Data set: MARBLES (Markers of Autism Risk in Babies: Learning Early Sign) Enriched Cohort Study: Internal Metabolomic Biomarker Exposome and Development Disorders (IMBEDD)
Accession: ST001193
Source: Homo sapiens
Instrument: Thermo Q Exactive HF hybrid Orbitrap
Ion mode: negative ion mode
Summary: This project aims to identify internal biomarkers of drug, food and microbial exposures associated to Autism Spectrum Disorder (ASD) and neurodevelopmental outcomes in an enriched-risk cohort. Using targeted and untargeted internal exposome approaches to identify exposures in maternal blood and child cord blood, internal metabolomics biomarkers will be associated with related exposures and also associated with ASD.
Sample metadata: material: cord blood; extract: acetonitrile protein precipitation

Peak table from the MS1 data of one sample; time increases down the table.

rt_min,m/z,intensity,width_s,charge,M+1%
0.51,254.623,3.2e5,4,-,-
0.51,252.057,3.1e5,7,-,-
0.51,286.622,2.1e5,2,-,-
0.51,266.018,1.8e5,2,-,-
0.51,295.609,1.7e5,2,-,-
0.51,336.160,1.7e5,5,-,-
0.51,335.035,1.7e5,3,-,-
0.51,244.561,1.6e5,4,-,-
0.51,144.046,1.5e5,1,-,-
0.51,237.097,1.3e5,3,-,-
0.51,214.036,1.1e5,2,-,-
0.51,214.152,8.8e4,2,-,-
0.51,374.914,7.9e4,4,-,-
0.51,295.112,3.7e5,2,-,-
0.51,545.105,3.7e5,4,-,-
0.51,185.057,3.1e5,6,-,-
0.51,270.066,2.9e5,2,-,-
0.51,377.025,2.4e5,4,-,-
0.51,280.617,2.1e5,2,-,-
0.51,98.967,1.6e5,3,-,-
0.51,280.622,1.5e5,2,-,-
0.51,348.999,1.1e5,4,-,-
0.51,248.086,8.8e4,2,-,-
0.51,285.989,8.5e4,2,-,-
0.51,359.048,8.2e4,1,-,-
0.51,331.995,6.6e4,2,-,-
0.52,721.288,3.7e5,2,-,-
0.52,475.076,3.7e5,4,-,-
0.52,221.038,2.7e5,3,-,-
0.52,288.113,2.3e5,4,-,-
0.52,665.073,2.2e5,1,-,-
0.52,254.982,2.2e5,6,-,-
0.52,428.011,2.0e5,2,-,-
0.52,232.579,1.9e5,2,-,-
0.52,463.197,8.7e4,2,-,-
0.52,231.117,7.9e4,3,-,-
0.52,505.040,7.2e4,2,-,-
0.52,245.085,2.7e5,3,-,-
0.52,156.525,2.0e5,4,-,-
0.52,207.068,1.8e5,2,-,-
0.52,165.010,1.8e5,4,-,-
0.52,392.969,1.5e5,3,-,-
0.52,154.919,1.3e5,2,-,-
0.52,541.247,1.2e5,2,-,-
0.53,467.087,3.1e5,2,-,-
0.53,261.073,2.5e5,4,-,-
0.53,486.562,2.4e5,3,-,-
0.53,745.115,2.2e5,6,-,-
0.53,141.067,2.2e5,4,-,-
0.53,236.044,2.0e5,2,-,-
0.53,261.105,1.7e5,2,-,-
0.53,115.004,1.4e5,3,-,-
0.53,336.658,1.3e5,3,-,-
0.53,556.046,3.9e5,1,-,-
0.53,606.146,3.0e5,4,-,-
0.53,497.059,2.6e5,3,-,-
0.53,296.617,2.6e5,2,-,-
0.53,171.078,2.2e5,2,-,-
0.53,224.000,2.1e5,7,-,-
0.53,259.343,1.5e5,4,-,-
0.53,96.978,1.5e5,6,-,-
0.53,184.019,1.4e5,3,-,-
0.53,240.589,1.4e5,2,-,-
0.53,640.598,1.4e5,2,-,-
0.53,332.038,1.4e5,4,-,-
0.53,239.155,1.4e5,3,-,-
0.53,675.247,1.3e5,3,-,-
0.53,230.986,1.1e5,4,-,-
0.53,309.102,7.1e4,3,-,-
0.54,232.551,3.2e5,7,-,-
0.54,310.057,3.2e5,4,-,-
0.54,426.022,2.8e5,2,-,-
0.54,253.566,2.8e5,4,-,-
0.54,337.020,2.0e5,6,-,-
0.54,239.154,1.9e5,4,-,-
0.54,378.019,1.9e5,3,-,-
0.54,537.071,1.6e5,5,-,-
0.54,525.270,1.3e5,2,-,-
0.54,255.087,1.3e5,3,-,-
0.54,405.028,9.2e4,4,-,-
0.54,390.055,3.6e5,4,-,-
0.54,273.582,3.2e5,2,-,-
0.54,989.109,2.8e5,3,-,-
0.54,563.116,2.6e5,2,-,-
0.54,935.184,2.5e5,2,-,-
0.54,445.587,1.9e5,4,-,-
0.54,230.089,1.8e5,5,-,-
0.54,321.966,1.8e5,3,-,-
0.54,973.132,1.8e5,2,-,-
0.54,246.567,1.7e5,7,-,-
0.54,255.070,1.6e5,3,-,-
0.54,95.178,9.6e4,3,-,-
0.55,278.606,2.5e5,3,-,-
0.55,640.096,2.4e5,3,-,-
0.55,321.543,2.4e5,4,-,-
0.55,400.152,2.0e5,5,-,-
0.55,377.040,1.8e5,2,-,-
0.55,584.082,1.5e5,1,-,-
0.55,280.097,3.6e5,2,-,-
0.55,294.113,2.1e5,4,-,-
0.55,522.225,1.8e5,4,-,-
0.55,379.029,1.7e5,2,-,-
0.55,290.099,3.4e5,4,-,-
0.55,346.056,2.9e5,5,-,-
0.55,117.291,2.4e5,2,-,-
0.55,223.556,2.3e5,2,-,-
0.55,114.933,1.8e5,3,-,-
0.56,422.072,3.8e5,3,-,-
0.56,550.989,3.7e5,4,-,-
0.56,295.120,3.7e5,9,-,-
0.56,388.974,3.5e5,5,-,-
0.56,203.997,3.5e5,5,-,-
0.56,117.236,3.2e5,4,-,-
0.56,117.274,2.6e5,2,-,-
0.56,155.071,1.8e5,2,-,-
0.56,117.331,1.7e5,3,-,-
0.56,358.980,1.1e5,2,-,-
0.56,225.065,3.6e5,3,-,-
0.56,500.032,2.7e5,4,-,-
0.56,757.048,2.3e5,3,-,-
0.56,173.057,2.2e5,2,-,-
0.56,117.287,2.1e5,3,-,-
0.56,244.077,2.0e5,3,-,-
0.56,167.008,1.1e5,2,-,-
0.57,428.002,2.9e5,3,-,-
0.57,160.025,2.6e5,3,-,-
0.57,484.068,2.5e5,1,-,-
0.57,118.041,2.4e5,3,-,-
0.57,102.056,2.0e5,3,-,-
0.57,390.971,3.5e5,4,-,-
0.57,839.136,3.2e5,2,-,-
0.57,515.992,3.0e5,2,-,-
0.57,255.114,2.5e5,3,-,-
0.57,117.216,1.3e5,5,-,-
0.58,347.085,3.8e5,2,-,-
0.58,845.156,3.6e5,2,-,-
0.58,453.023,3.3e5,3,-,-
0.58,254.574,3.3e5,3,-,-
0.58,416.098,3.2e5,2,-,-
0.58,166.039,3.1e5,2,-,-
0.58,230.078,2.9e5,4,-,-
0.58,169.362,1.5e5,1,-,-
0.58,304.071,3.7e5,2,-,-
0.58,391.123,3.4e5,2,-,-
0.58,310.091,3.7e5,2,-,-
0.58,299.986,3.3e5,2,-,-
0.58,239.551,3.2e5,6,-,-
0.58,517.989,3.2e5,3,-,-
0.58,250.976,3.2e5,1,-,-
0.58,193.035,3.1e5,3,-,-
0.58,356.983,3.1e5,3,-,-
0.58,354.986,2.7e5,2,-,-
0.58,381.076,2.7e5,4,-,-
0.58,329.068,2.6e5,2,-,-
0.58,300.599,2.1e5,2,-,-
0.58,229.036,1.5e5,3,-,-
0.59,126.003,3.6e5,2,-,-
0.59,127.051,3.5e5,2,-,-
0.59,87.973,3.3e5,2,-,-
0.59,241.023,3.3e5,2,-,-
0.59,282.016,3.1e5,2,-,-
0.59,533.120,3.0e5,2,-,-
0.59,152.048,2.8e5,2,-,-
0.59,446.109,2.7e5,2,-,-
0.59,377.086,2.5e5,4,-,-
0.59,175.073,1.7e5,3,-,-
0.59,407.989,3.5e5,2,-,-
0.59,315.042,3.3e5,5,-,-
0.59,219.037,3.2e5,3,-,-
0.59,207.023,2.7e5,3,-,-
0.59,322.039,2.7e5,5,-,-
0.59,527.220,1.8e5,6,-,-
0.60,174.041,3.5e5,5,-,-
0.60,217.010,3.4e5,2,-,-
0.60,148.044,3.4e5,5,-,-
0.60,218.040,3.2e5,2,-,-
0.60,263.999,3.1e5,2,-,-
0.60,130.062,3.0e5,2,-,-
0.60,595.055,3.7e5,2,-,-
0.60,172.830,3.4e5,4,-,-
0.60,665.087,3.3e5,1,-,-
0.60,321.114,3.1e5,2,-,-
0.60,227.331,2.2e5,2,-,-
0.61,229.018,3.7e5,4,-,-
0.61,233.067,3.7e5,2,-,-
0.61,263.104,3.4e5,3,-,-
0.62,294.815,3.2e5,2,-,-
0.62,222.990,3.2e5,3,-,-
0.62,340.965,2.1e5,2,-,-
0.62,431.202,3.3e5,3,-,-
0.62,129.039,2.1e5,3,-,-
0.63,212.021,2.0e5,2,-,-
0.63,554.675,3.6e5,2,-,-
0.64,207.376,3.8e5,8,-,-
0.64,791.468,3.3e5,1,-,-
0.65,676.511,3.4e5,3,-,-
0.66,242.790,3.8e5,2,-,-
0.66,302.932,3.8e5,2,-,-
0.66,751.571,3.3e5,4,-,-
0.67,228.986,3.8e5,4,-,-
0.67,480.706,3.3e5,3,-,-
0.67,164.910,2.0e5,2,-,-
0.69,422.747,3.7e5,2,-,-
0.69,101.061,3.3e5,5,-,-
0.69,190.043,3.1e5,2,-,-
0.70,346.999,3.7e5,2,-,-
0.70,314.055,3.7e5,2,-,-
0.70,428.782,3.6e5,2,-,-
0.70,273.092,3.6e5,1,-,-
0.70,214.976,3.2e5,4,-,-
0.70,256.034,3.2e5,2,-,-
0.70,238.025,1.8e5,2,-,-
0.71,304.107,3.4e5,3,-,-
0.71,387.185,3.1e5,3,-,-
0.71,239.015,3.8e5,2,-,-
0.71,314.069,3.2e5,2,-,-
0.71,304.135,2.9e5,5,-,-
0.71,599.252,1.7e5,2,-,-
0.72,213.023,3.4e5,3,-,-
0.72,317.115,3.3e5,2,-,-
0.72,382.849,3.1e5,2,-,-
0.72,282.937,3.1e5,3,-,-
0.72,236.079,2.9e5,2,-,-
0.72,283.053,3.4e5,2,-,-
0.72,414.184,3.4e5,3,-,-
0.72,322.932,2.8e5,3,-,-
0.72,139.985,2.8e5,3,-,-
0.72,188.072,2.6e5,3,-,-
0.72,129.029,2.1e5,3,-,-
0.72,331.802,2.0e5,3,-,-
0.73,232.945,3.5e5,4,-,-
0.73,326.880,3.3e5,3,-,-
0.73,448.839,2.8e5,2,-,-
0.73,338.867,1.8e5,2,-,-
0.73,233.078,3.7e5,4,-,-
0.73,268.921,3.5e5,4,-,-
0.73,423.148,3.5e5,2,-,-
0.73,331.146,2.9e5,3,-,-
0.73,286.103,2.8e5,2,-,-
0.73,597.236,2.8e5,4,-,-
0.73,397.169,2.6e5,3,-,-
0.73,143.071,2.6e5,4,-,-
0.73,222.092,1.6e5,2,-,-
0.73,117.301,3.7e5,2,-,-
0.73,404.896,3.1e5,1,-,-
0.73,117.302,2.9e5,2,-,-
0.73,163.025,2.6e5,3,-,-
0.74,543.263,3.6e5,3,-,-
0.74,256.903,3.4e5,3,-,-
0.74,346.011,3.3e5,3,-,-
0.74,361.037,3.3e5,2,-,-
0.74,402.938,3.0e5,3,-,-
0.74,117.235,2.9e5,3,-,-
0.74,339.058,2.7e5,4,-,-
0.74,302.155,2.6e5,2,-,-
0.74,324.890,2.4e5,1,-,-
0.74,207.078,2.2e5,4,-,-
0.74,222.050,1.9e5,3,-,-
0.74,105.038,3.5e5,7,-,-
0.74,371.160,3.3e5,4,-,-
0.74,248.054,3.1e5,4,-,-
0.74,216.031,2.7e5,3,-,-
0.74,418.912,2.7e5,2,-,-
0.74,309.023,2.6e5,4,-,-
0.74,442.894,2.6e5,2,-,-
0.75,418.215,2.8e5,2,-,-
0.75,172.023,2.4e5,5,-,-
0.75,217.108,2.4e5,1,-,-
0.75,294.898,2.1e5,5,-,-
0.75,143.035,3.8e5,6,-,-
0.75,146.065,3.1e5,5,-,-
0.75,315.043,3.1e5,4,-,-
0.75,278.924,2.7e5,4,-,-
0.75,191.995,2.4e5,3,-,-
0.75,254.043,2.3e5,3,-,-
0.75,410.173,2.2e5,2,-,-
0.75,346.912,2.1e5,4,-,-
0.75,279.618,1.6e5,4,-,-
0.76,181.072,3.8e5,3,-,-
0.76,244.908,3.8e5,5,-,-
0.76,369.229,3.3e5,4,-,-
0.76,223.082,2.3e5,3,-,-
0.76,298.115,2.0e5,2,-,-
0.76,479.172,1.8e5,3,-,-
0.76,563.285,1.7e5,3,-,-
0.76,298.066,1.6e5,2,-,-
0.76,300.047,2.7e5,2,-,-
0.76,334.050,2.5e5,2,-,-
0.76,359.120,2.5e5,3,-,-
0.76,142.949,1.9e5,3,-,-
0.76,210.937,1.9e5,5,-,-
0.76,456.910,1.7e5,2,-,-
0.76,362.886,1.5e5,3,-,-
0.76,232.085,2.7e5,5,-,-
0.76,327.101,2.3e5,3,-,-
0.77,211.134,1.7e5,4,-,-
0.77,350.156,1.6e5,2,-,-
0.77,347.223,1.4e5,2,-,-
0.77,149.046,1.4e5,2,-,-
0.77,247.044,1.8e5,5,-,-
0.77,294.052,1.4e5,3,-,-
0.78,399.202,2.3e5,4,-,-
0.78,370.158,1.7e5,2,-,-
0.78,399.212,1.4e5,3,-,-
0.78,375.053,1.4e5,2,-,-
0.78,187.081,1.3e5,2,-,-
0.78,117.257,3.7e5,2,-,-
0.78,211.098,2.8e5,4,-,-
0.78,233.079,2.3e5,3,-,-
0.78,448.307,1.5e5,3,-,-
0.78,216.031,9.8e4,3,-,-
0.79,129.092,3.1e5,3,-,-
0.79,213.025,1.8e5,1,-,-
0.79,129.008,1.6e5,3,-,-
0.79,315.031,1.2e5,3,-,-
0.80,413.192,1.6e5,2,-,-
0.80,462.905,1.4e5,6,-,-
0.80,344.896,1.0e5,3,-,-
0.80,189.096,9.6e4,2,-,-
0.80,321.081,9.2e4,2,-,-
0.80,144.975,1.4e5,2,-,-
0.80,322.914,9.6e4,4,-,-
0.80,116.929,8.6e4,2,-,-
0.81,276.909,1.1e5,6,-,-
0.81,300.953,3.4e5,8,-,-
0.81,326.930,3.0e5,6,-,-
0.81,190.955,2.8e5,6,-,-
0.81,392.902,1.7e5,3,-,-
0.81,410.891,1.6e5,7,-,-
0.81,330.943,1.4e5,2,-,-
0.81,499.292,1.1e5,5,-,-
0.81,476.921,1.1e5,6,-,-
0.81,292.940,9.3e4,2,-,-
0.81,566.896,5.5e4,2,-,-
0.82,384.915,2.5e5,9,-,-
0.82,342.904,1.8e5,6,-,-
0.82,274.916,1.8e5,6,-,-
0.82,100.986,1.4e5,5,-,-
0.82,396.972,1.3e5,6,-,-
0.82,408.933,1.1e5,6,-,-
0.82,210.008,6.8e4,2,-,-
0.82,544.850,1.3e5,6,-,-
0.82,478.879,1.3e5,7,-,-
0.82,1249.050,7.4e4,3,-,-
0.82,506.910,7.3e4,2,-,-
0.83,258.943,2.5e5,6,-,-
0.83,316.927,2.2e5,7,-,-
0.83,394.918,1.9e5,6,-,-
0.83,248.940,1.9e5,7,-,-
0.83,246.981,1.6e5,8,-,-
0.83,318.885,1.4e5,7,-,-
0.83,466.975,8.0e4,3,-,-
0.83,153.982,7.3e4,7,-,-
0.83,562.958,7.0e4,2,-,-
0.83,324.914,1.2e5,4,-,-
0.83,522.868,8.2e4,7,-,-
0.83,634.863,8.0e4,3,-,-
0.83,454.881,8.0e4,3,-,-
0.83,272.958,7.9e4,3,-,-
0.83,538.842,5.8e4,4,-,-
0.83,314.969,2.0e5,8,-,-
0.83,213.150,1.7e5,5,-,-
0.83,340.946,1.5e5,6,-,-
0.83,408.876,1.2e5,3,-,-
0.83,361.037,7.0e4,2,-,-
0.83,262.955,6.4e4,3,-,-
0.83,362.886,5.9e4,3,-,-
0.84,206.929,1.3e5,5,-,-
0.84,250.898,1.1e5,6,-,-
0.84,558.867,8.9e4,5,-,-
0.84,640.871,8.8e4,6,-,-
0.84,574.898,7.8e4,1,-,-
0.84,560.825,7.6e4,5,-,-
0.84,556.908,6.8e4,4,-,-
0.84,492.894,8.2e4,7,-,-
0.84,213.071,6.9e4,6,-,-
0.85,144.975,1.4e5,5,-,-
0.85,356.920,8.6e4,3,-,-
0.85,628.871,7.9e4,3,-,-
0.85,131.083,6.8e4,4,-,-
0.85,594.927,6.5e4,2,-,-
0.85,708.860,6.3e4,2,-,-
0.85,232.966,3.7e5,8,-,-
0.85,117.256,1.8e5,1,-,-
0.85,362.970,1.6e5,6,-,-
0.85,386.873,1.4e5,8,-,-
0.85,606.830,9.7e4,6,-,-
0.85,566.853,7.2e4,2,-,-
0.85,289.956,6.9e4,4,-,-
0.85,256.236,6.2e4,2,-,-
0.85,574.841,5.0e4,3,-,-
0.86,476.863,1.3e5,6,-,-
0.86,210.984,7.2e4,3,-,-
0.86,233.155,7.0e4,6,-,-
0.86,539.305,4.8e4,1,-,-
0.86,108.007,8.5e4,3,-,-
0.87,530.892,7.8e4,7,-,-
0.87,474.905,7.2e4,3,-,-
0.87,506.910,6.2e4,2,-,-
0.87,580.911,5.7e4,3,-,-
0.87,117.236,9.0e4,3,-,-
0.87,167.108,7.6e4,4,-,-
0.87,680.828,6.5e4,4,-,-
0.87,658.845,6.0e4,3,-,-
0.87,182.968,1.7e5,8,-,-
0.87,664.853,7.2e4,4,-,-
0.88,221.969,5.9e4,1,-,-
0.88,498.876,5.7e4,3,-,-
0.88,129.963,5.3e4,2,-,-
0.88,572.882,5.1e4,4,-,-
0.89,560.883,6.4e4,2,-,-
0.90,374.907,4.9e4,3,-,-
0.91,117.297,2.3e5,1,-,-
